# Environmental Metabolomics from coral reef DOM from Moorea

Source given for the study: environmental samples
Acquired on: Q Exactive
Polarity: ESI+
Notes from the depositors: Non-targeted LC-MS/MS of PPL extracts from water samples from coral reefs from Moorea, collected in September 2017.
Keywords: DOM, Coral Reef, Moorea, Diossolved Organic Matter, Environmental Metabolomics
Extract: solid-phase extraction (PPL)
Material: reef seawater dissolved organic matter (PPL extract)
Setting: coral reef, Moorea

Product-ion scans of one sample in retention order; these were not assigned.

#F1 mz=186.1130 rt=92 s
186.113;100
126.092;35
88.040;11
126.055;8
130.087;4
158.118;4
85.029;4
96.081;4
116.071;4
84.045;3
144.066;3
98.060;2
128.107;2
87.044;2
168.102;2
168.138;1
168.065;1

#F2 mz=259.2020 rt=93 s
112.076;100
259.202;98
138.055;7
130.086;6
200.129;6
172.134;5
84.081;4
189.160;4
100.112;3

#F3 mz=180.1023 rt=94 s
134.097;100
180.102;48
162.092;15
148.076;13

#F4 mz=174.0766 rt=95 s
128.071;100
132.066;99
156.066;29
142.050;27
100.040;25
96.045;24
114.055;20
86.060;16
174.077;14
88.076;10
117.055;4
98.060;3
82.029;3

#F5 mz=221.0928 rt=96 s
175.087;100
221.094;32
158.061;32
130.065;18
157.076;9
132.045;8
203.120;4
204.067;4
171.085;4
111.044;4
203.084;3
97.027;3

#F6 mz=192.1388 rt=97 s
192.139;100
119.049;37
160.087;5
100.076;2
174.091;2
174.128;2
146.060;1
146.096;1

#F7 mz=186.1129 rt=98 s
186.113;100
126.092;34
126.055;11
88.040;10
96.081;5
144.066;5
84.045;4
116.071;4
130.087;4
98.060;3
85.029;3
168.102;3
158.118;3
87.044;2
168.065;2
128.107;2
168.138;2
84.960;2
140.071;2
83.049;2
154.050;1
154.087;1
112.076;1
111.044;1
112.039;1
110.060;1
138.055;1
140.107;1

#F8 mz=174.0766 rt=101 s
128.071;100
132.066;82
156.066;28
96.045;24
114.055;20
142.050;20
86.060;16
100.040;15
174.077;13
117.055;10
88.076;10
98.060;5

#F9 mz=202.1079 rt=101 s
84.045;100
126.055;81
202.108;45
142.087;44
75.044;31
99.044;23
98.060;22
125.060;20
110.060;19
140.071;18
152.071;14
111.044;13
124.076;13
128.071;12
184.097;12
83.049;11
100.076;10
112.076;10
85.029;8
170.082;8
97.065;8
143.071;8
170.118;7
143.034;7
111.008;6
82.065;6
86.061;5
160.097;5

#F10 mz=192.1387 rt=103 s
192.139;100
119.049;33
174.092;2
100.076;2
133.065;2
174.128;2
146.097;1
164.107;1

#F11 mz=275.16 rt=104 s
139.087;100
181.098;44
163.087;29
154.087;26
233.150;21
215.140;12
183.114;9
140.071;7
201.124;6
257.150;5
257.130;5
113.060;4
112.076;3
225.124;3

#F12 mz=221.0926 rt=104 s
175.087;100
221.094;34
158.060;33
130.065;18
157.076;9
132.044;8
203.120;6
203.083;5
171.086;4
111.044;4
204.066;4
161.097;3
83.049;3
